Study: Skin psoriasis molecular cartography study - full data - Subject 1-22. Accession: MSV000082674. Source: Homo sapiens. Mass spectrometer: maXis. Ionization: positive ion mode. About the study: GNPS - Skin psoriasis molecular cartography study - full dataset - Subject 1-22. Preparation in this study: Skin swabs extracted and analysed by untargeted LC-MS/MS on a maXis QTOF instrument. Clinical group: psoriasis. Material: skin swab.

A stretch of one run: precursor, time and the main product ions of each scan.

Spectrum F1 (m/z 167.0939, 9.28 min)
1) peak 124.089 I=1.00
2) peak 125.085 I=0.17
3) peak 126.070 I=0.18
4) peak 138.074 I=0.33
5) peak 151.007 I=0.19
6) peak 151.018 I=0.26
7) peak 167.095 I=0.97

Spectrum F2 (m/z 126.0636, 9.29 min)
1) peak 125.089 I=0.66
2) peak 126.065 I=1.00
3) peak 126.098 I=0.06
4) peak 126.127 I=0.02

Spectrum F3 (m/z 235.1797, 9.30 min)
1) peak 86.098 I=0.10
2) peak 148.010 I=0.16
3) peak 192.896 I=0.06
4) peak 209.070 I=0.18
5) peak 235.177 I=1.00

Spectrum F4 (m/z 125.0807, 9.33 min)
1) peak 124.086 I=1.00
2) peak 125.085 I=0.24
3) peak 125.145 I=0.01
4) peak 125.163 I=0.01

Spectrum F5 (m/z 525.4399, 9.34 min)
1) peak 190.905 I=0.11
2) peak 191.898 I=0.08
3) peak 191.995 I=0.03
4) peak 192.070 I=0.05
5) peak 236.228 I=0.10
6) peak 264.275 I=0.09
7) peak 283.137 I=0.16
8) peak 293.118 I=0.04
9) peak 311.973 I=0.08
10) peak 337.892 I=0.07
11) peak 344.126 I=0.05
12) peak 355.325 I=0.08
13) peak 356.697 I=0.07
14) peak 454.326 I=0.05
15) peak 458.018 I=0.03
16) peak 458.860 I=0.03
17) peak 506.492 I=0.17
18) peak 507.499 I=0.04
19) peak 522.584 I=0.08
20) peak 523.394 I=0.08
21) peak 525.445 I=1.00

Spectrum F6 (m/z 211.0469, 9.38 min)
1) peak 83.021 I=0.17
2) peak 151.102 I=0.10
3) peak 152.006 I=1.00
4) peak 168.078 I=0.28
5) peak 194.021 I=0.10
6) peak 195.011 I=0.10
7) peak 195.110 I=0.17
8) peak 211.045 I=0.14

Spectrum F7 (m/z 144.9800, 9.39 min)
1) peak 102.083 I=0.06
2) peak 103.950 I=0.08
3) peak 104.043 I=0.47
4) peak 121.967 I=1.00
5) peak 131.953 I=0.05
6) peak 144.982 I=0.92

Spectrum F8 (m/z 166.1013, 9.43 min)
1) peak 108.997 I=0.10
2) peak 120.080 I=0.15
3) peak 123.069 I=0.11
4) peak 123.089 I=0.17
5) peak 124.087 I=1.00
6) peak 125.087 I=0.33
7) peak 139.095 I=0.26

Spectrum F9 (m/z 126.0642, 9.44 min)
1) peak 125.089 I=1.00
2) peak 126.024 I=0.06
3) peak 126.066 I=0.87
4) peak 126.099 I=0.16

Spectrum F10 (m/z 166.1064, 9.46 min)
1) peak 124.088 I=1.00
2) peak 125.086 I=0.45

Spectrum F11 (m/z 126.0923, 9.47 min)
1) peak 124.086 I=1.00

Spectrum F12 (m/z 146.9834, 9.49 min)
1) peak 104.046 I=0.28
2) peak 105.006 I=0.11
3) peak 105.056 I=0.10
4) peak 105.949 I=0.17
5) peak 123.964 I=1.00
6) peak 130.024 I=0.09
7) peak 146.982 I=0.68

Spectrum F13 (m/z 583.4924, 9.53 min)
1) peak 184.982 I=0.01
2) peak 195.102 I=0.01
3) peak 211.046 I=0.01
4) peak 216.093 I=0.01
5) peak 235.177 I=0.01
6) peak 247.968 I=0.01
7) peak 275.073 I=0.01
8) peak 352.971 I=0.01
9) peak 381.007 I=0.01
10) peak 398.178 I=0.01
11) peak 412.192 I=0.01
12) peak 416.109 I=0.01
13) peak 419.191 I=0.01
14) peak 441.028 I=0.01
15) peak 519.268 I=0.01
16) peak 525.391 I=0.01
17) peak 583.490 I=1.00

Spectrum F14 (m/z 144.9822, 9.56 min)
1) peak 103.048 I=0.05
2) peak 103.954 I=0.04
3) peak 104.046 I=0.22
4) peak 121.967 I=0.31
5) peak 144.981 I=1.00

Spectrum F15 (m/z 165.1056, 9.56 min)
1) peak 107.969 I=0.30
2) peak 124.087 I=0.38
3) peak 148.089 I=0.17
4) peak 165.108 I=1.00

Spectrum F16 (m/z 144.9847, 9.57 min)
1) peak 86.062 I=0.04
2) peak 103.046 I=0.05
3) peak 104.041 I=0.06
4) peak 121.967 I=0.55
5) peak 122.970 I=0.02
6) peak 129.035 I=0.04
7) peak 131.965 I=0.06
8) peak 144.983 I=1.00

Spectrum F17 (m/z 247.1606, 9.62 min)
1) peak 80.951 I=0.20
2) peak 124.085 I=1.00
3) peak 165.077 I=0.21
4) peak 244.977 I=0.17
5) peak 247.160 I=0.14

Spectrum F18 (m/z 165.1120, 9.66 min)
1) peak 124.085 I=0.49
2) peak 124.110 I=0.35
3) peak 125.081 I=0.36
4) peak 148.084 I=0.49
5) peak 165.112 I=1.00

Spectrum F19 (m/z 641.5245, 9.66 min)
1) peak 132.978 I=0.01
2) peak 233.167 I=0.03
3) peak 319.878 I=0.01
4) peak 324.823 I=0.04
5) peak 349.176 I=0.04
6) peak 474.926 I=0.03
7) peak 639.381 I=0.02
8) peak 639.513 I=0.15
9) peak 641.532 I=1.00

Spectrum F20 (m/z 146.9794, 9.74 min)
1) peak 80.951 I=0.10
2) peak 104.041 I=0.21
3) peak 122.967 I=0.13
4) peak 123.963 I=0.90
5) peak 130.028 I=0.12
6) peak 146.980 I=1.00

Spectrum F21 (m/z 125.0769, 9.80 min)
1) peak 124.087 I=1.00
2) peak 125.071 I=0.19
3) peak 125.087 I=0.19
4) peak 125.110 I=0.04
5) peak 125.162 I=0.01

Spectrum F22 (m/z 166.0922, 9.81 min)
1) peak 124.086 I=1.00
2) peak 125.078 I=0.28
3) peak 163.951 I=0.13

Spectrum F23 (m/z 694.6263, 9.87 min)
1) peak 115.076 I=0.49
2) peak 175.128 I=0.44
3) peak 190.913 I=0.29
4) peak 211.135 I=0.29
5) peak 233.170 I=0.35
6) peak 251.183 I=0.41
7) peak 287.039 I=0.25
8) peak 311.137 I=0.26
9) peak 311.332 I=0.62
10) peak 325.158 I=0.32
11) peak 349.260 I=0.40
12) peak 369.392 I=0.31
13) peak 370.375 I=0.29
14) peak 461.227 I=0.38
15) peak 491.243 I=0.13
16) peak 663.459 I=0.62
17) peak 677.588 I=0.53
18) peak 694.633 I=1.00

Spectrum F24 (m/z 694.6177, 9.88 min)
1) peak 117.084 I=0.26
2) peak 173.117 I=0.20
3) peak 175.127 I=0.18
4) peak 176.133 I=0.07
5) peak 183.210 I=0.32
6) peak 233.173 I=0.25
7) peak 251.120 I=0.16
8) peak 251.184 I=0.29
9) peak 253.292 I=0.21
10) peak 311.329 I=0.34
11) peak 370.371 I=0.17
12) peak 387.382 I=0.13
13) peak 504.990 I=0.23
14) peak 519.162 I=0.16
15) peak 530.976 I=0.21
16) peak 545.364 I=0.14
17) peak 563.352 I=0.23
18) peak 605.378 I=0.21
19) peak 617.413 I=0.11
20) peak 622.437 I=0.11
21) peak 677.584 I=0.63
22) peak 678.612 I=0.17
23) peak 679.573 I=0.05
24) peak 692.554 I=0.09
25) peak 694.625 I=1.00

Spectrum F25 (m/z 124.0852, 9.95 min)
1) peak 123.051 I=0.02
2) peak 123.092 I=0.10
3) peak 123.967 I=0.01
4) peak 124.088 I=1.00

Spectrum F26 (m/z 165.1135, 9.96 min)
1) peak 124.087 I=0.53
2) peak 148.077 I=0.16
3) peak 165.111 I=1.00

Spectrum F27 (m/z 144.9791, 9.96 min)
1) peak 103.049 I=0.15
2) peak 103.951 I=0.12
3) peak 104.039 I=0.12
4) peak 121.968 I=1.00
5) peak 131.964 I=0.17

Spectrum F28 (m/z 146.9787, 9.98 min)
1) peak 87.020 I=0.05
2) peak 103.049 I=0.08
3) peak 104.040 I=0.11
4) peak 105.950 I=0.21
5) peak 122.970 I=0.10
6) peak 123.965 I=0.48
7) peak 130.030 I=0.07
8) peak 133.954 I=0.08
9) peak 146.979 I=1.00
